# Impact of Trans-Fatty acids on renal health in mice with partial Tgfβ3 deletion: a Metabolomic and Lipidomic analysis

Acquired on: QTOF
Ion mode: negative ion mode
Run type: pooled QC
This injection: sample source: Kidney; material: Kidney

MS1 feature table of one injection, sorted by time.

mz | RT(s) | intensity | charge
175.910 | 1601 | 1.0e3 | -
56.944 | 1601 | 1.0e3 | -
838.943 | 1602 | 1.1e3 | -
355.029 | 1602 | 1.1e3 | -
295.989 | 1602 | 1.0e3 | -
133.909 | 1602 | 9.7e2 | -
303.914 | 1604 | 9.6e2 | -
455.792 | 1605 | 1.0e3 | -
270.977 | 1605 | 9.8e2 | -
592.835 | 1606 | 1.3e3 | -
826.955 | 1606 | 9.9e2 | -
376.927 | 1607 | 1.3e3 | -
181.926 | 1607 | 1.0e3 | -
726.963 | 1607 | 9.9e2 | -
305.877 | 1608 | 1.1e3 | -
340.204 | 1608 | 1.0e3 | -
248.937 | 1609 | 1.2e3 | -
165.041 | 1609 | 1.1e3 | -
172.909 | 1610 | 1.2e3 | -
56.964 | 1610 | 1.1e3 | -
104.955 | 1610 | 1.0e3 | -
250.941 | 1610 | 9.7e2 | -
303.882 | 1611 | 1.4e3 | -
812.951 | 1612 | 1.0e3 | -
148.951 | 1612 | 1.0e3 | -
188.933 | 1614 | 2.5e3 | -
188.947 | 1614 | 2.3e3 | -
84.939 | 1614 | 1.1e3 | -
404.855 | 1614 | 9.6e2 | -
94.917 | 1615 | 2.6e3 | -
344.863 | 1615 | 1.2e3 | -
144.870 | 1615 | 9.8e2 | -
144.923 | 1616 | 1.0e3 | -
390.875 | 1616 | 1.0e3 | -
276.896 | 1616 | 9.6e2 | -
141.889 | 1617 | 1.5e3 | -
154.991 | 1617 | 1.2e3 | -
550.799 | 1617 | 1.2e3 | -
246.936 | 1617 | 1.2e3 | -
194.951 | 1617 | 1.1e3 | -
305.862 | 1618 | 2.0e3 | -
171.875 | 1618 | 1.1e3 | -
466.833 | 1618 | 1.1e3 | -
162.839 | 1619 | 2.7e3 | -
336.877 | 1619 | 2.1e3 | -
494.868 | 1619 | 1.1e3 | -
670.780 | 1619 | 1.0e3 | -
321.894 | 1620 | 1.1e3 | -
122.931 | 1621 | 2.3e3 | -
205.986 | 1621 | 1.1e3 | -
842.947 | 1621 | 1.0e3 | -
152.899 | 1623 | 1.8e3 | -
144.870 | 1623 | 1.1e3 | -
295.989 | 1623 | 1.0e3 | -
582.879 | 1625 | 1.0e3 | -
200.986 | 1625 | 1.0e3 | -
248.884 | 1626 | 1.4e3 | -
178.911 | 1627 | 1.3e3 | -
236.947 | 1627 | 1.1e3 | -
173.909 | 1628 | 1.5e3 | -
225.897 | 1629 | 1.2e3 | -
305.914 | 1629 | 1.1e3 | -
233.942 | 1630 | 1.3e3 | -
340.984 | 1630 | 9.6e2 | -
274.863 | 1631 | 1.5e3 | -
194.897 | 1631 | 1.1e3 | -
262.910 | 1633 | 1.3e3 | -
398.884 | 1633 | 1.1e3 | -
56.964 | 1634 | 1.1e3 | -
792.951 | 1634 | 1.1e3 | -
181.992 | 1634 | 1.1e3 | -
439.888 | 1634 | 1.0e3 | -
336.863 | 1636 | 3.1e3 | -
351.905 | 1636 | 1.1e3 | -
416.848 | 1636 | 1.0e3 | -
123.878 | 1638 | 1.8e3 | -
172.908 | 1638 | 1.0e3 | -
458.862 | 1638 | 9.7e2 | -
164.837 | 1641 | 1.1e3 | -
378.980 | 1641 | 1.1e3 | -
170.988 | 1642 | 1.2e3 | -
233.938 | 1642 | 1.2e3 | -
398.882 | 1642 | 1.1e3 | -
297.827 | 1643 | 1.1e3 | -
184.890 | 1643 | 1.0e3 | -
162.933 | 1644 | 1.2e3 | -
181.926 | 1644 | 1.0e3 | -
404.857 | 1644 | 9.9e2 | -
236.948 | 1645 | 1.1e3 | -
392.881 | 1645 | 1.1e3 | -
175.910 | 1646 | 1.0e3 | -
321.891 | 1647 | 1.2e3 | -
148.948 | 1648 | 9.6e2 | -
306.912 | 1649 | 1.5e3 | -
342.850 | 1649 | 1.2e3 | -
204.891 | 1649 | 1.0e3 | -
336.859 | 1650 | 2.6e3 | -
138.907 | 1650 | 2.2e3 | -
608.806 | 1650 | 1.3e3 | -
278.908 | 1650 | 1.1e3 | -
412.892 | 1650 | 1.0e3 | -
365.889 | 1651 | 1.5e3 | -
523.778 | 1651 | 1.1e3 | -
371.901 | 1651 | 1.0e3 | -
828.094 | 1651 | 9.7e2 | -
291.885 | 1652 | 1.3e3 | -
329.959 | 1653 | 1.0e3 | -
413.000 | 1653 | 9.8e2 | -
962.134 | 1654 | 1.0e3 | -
1049.934 | 1654 | 1.0e3 | -
295.990 | 1656 | 1.4e3 | -
258.982 | 1656 | 1.0e3 | -
166.923 | 1657 | 1.2e3 | -
805.068 | 1657 | 9.6e2 | -
439.890 | 1659 | 1.0e3 | -
221.025 | 1660 | 1.4e3 | -
335.862 | 1660 | 1.3e3 | -
236.928 | 1661 | 1.5e3 | -
148.949 | 1661 | 1.2e3 | -
222.950 | 1662 | 1.9e3 | -
290.933 | 1662 | 1.1e3 | -
393.894 | 1662 | 1.1e3 | -
219.960 | 1663 | 1.5e3 | -
353.856 | 1663 | 1.5e3 | -
236.946 | 1665 | 1.2e3 | -
308.907 | 1665 | 9.8e2 | -
276.894 | 1666 | 1.1e3 | -
418.847 | 1667 | 1.2e3 | -
662.962 | 1667 | 1.0e3 | -
171.875 | 1668 | 1.0e3 | -
61.989 | 1669 | 1.3e3 | -
154.991 | 1669 | 1.2e3 | -
788.946 | 1669 | 1.1e3 | -
196.921 | 1669 | 9.6e2 | -
478.823 | 1669 | 9.6e2 | -
172.867 | 1670 | 2.4e3 | -
508.874 | 1670 | 1.1e3 | -
330.896 | 1671 | 1.3e3 | -
392.882 | 1671 | 1.1e3 | -
774.949 | 1671 | 9.7e2 | -
188.947 | 1672 | 1.9e3 | -
607.039 | 1672 | 1.5e3 | -
89.918 | 1672 | 1.2e3 | -
191.001 | 1674 | 1.2e3 | -
321.893 | 1674 | 1.2e3 | -
233.945 | 1675 | 1.4e3 | -
404.848 | 1675 | 1.2e3 | -
451.969 | 1675 | 9.6e2 | -
181.926 | 1676 | 1.3e3 | -
550.800 | 1676 | 1.2e3 | -
233.940 | 1677 | 1.3e3 | -
254.987 | 1677 | 1.2e3 | -
181.992 | 1677 | 1.1e3 | -
589.763 | 1677 | 1.0e3 | -
57.961 | 1678 | 1.2e3 | -
91.022 | 1679 | 1.4e3 | -
344.979 | 1679 | 1.1e3 | -
754.076 | 1680 | 1.2e3 | -
548.800 | 1680 | 1.1e3 | -
182.898 | 1681 | 2.3e3 | -
325.905 | 1681 | 1.0e3 | -
452.849 | 1682 | 1.0e3 | -
276.898 | 1683 | 1.4e3 | -
267.934 | 1683 | 1.2e3 | -
94.995 | 1683 | 1.1e3 | -
305.862 | 1684 | 1.9e3 | -
201.893 | 1684 | 1.1e3 | -
828.097 | 1685 | 9.8e2 | -
196.920 | 1686 | 1.1e3 | -
148.952 | 1686 | 1.1e3 | -
144.922 | 1686 | 9.9e2 | -
276.898 | 1688 | 1.4e3 | -
351.907 | 1688 | 1.1e3 | -
329.958 | 1688 | 1.1e3 | -
888.117 | 1688 | 1.1e3 | 1
297.828 | 1688 | 1.0e3 | -
269.130 | 1688 | 1.0e3 | -
184.920 | 1688 | 9.8e2 | -
162.933 | 1689 | 1.2e3 | -
291.884 | 1690 | 1.1e3 | -
534.018 | 1690 | 1.0e3 | -
148.949 | 1691 | 1.2e3 | -
204.891 | 1692 | 1.0e3 | -
305.915 | 1692 | 9.8e2 | -
511.822 | 1693 | 1.5e3 | -
340.984 | 1693 | 1.2e3 | -
392.884 | 1693 | 1.1e3 | -
124.932 | 1694 | 9.6e2 | -
262.911 | 1696 | 1.4e3 | -
413.000 | 1696 | 1.0e3 | -
154.991 | 1697 | 1.2e3 | -
233.939 | 1697 | 1.1e3 | -
724.952 | 1697 | 9.8e2 | -
375.843 | 1698 | 2.7e3 | -
270.974 | 1698 | 1.1e3 | -
255.939 | 1698 | 1.0e3 | -
99.946 | 1699 | 2.4e3 | -
225.897 | 1699 | 1.3e3 | -
166.923 | 1700 | 1.1e3 | -
336.861 | 1701 | 3.3e3 | -
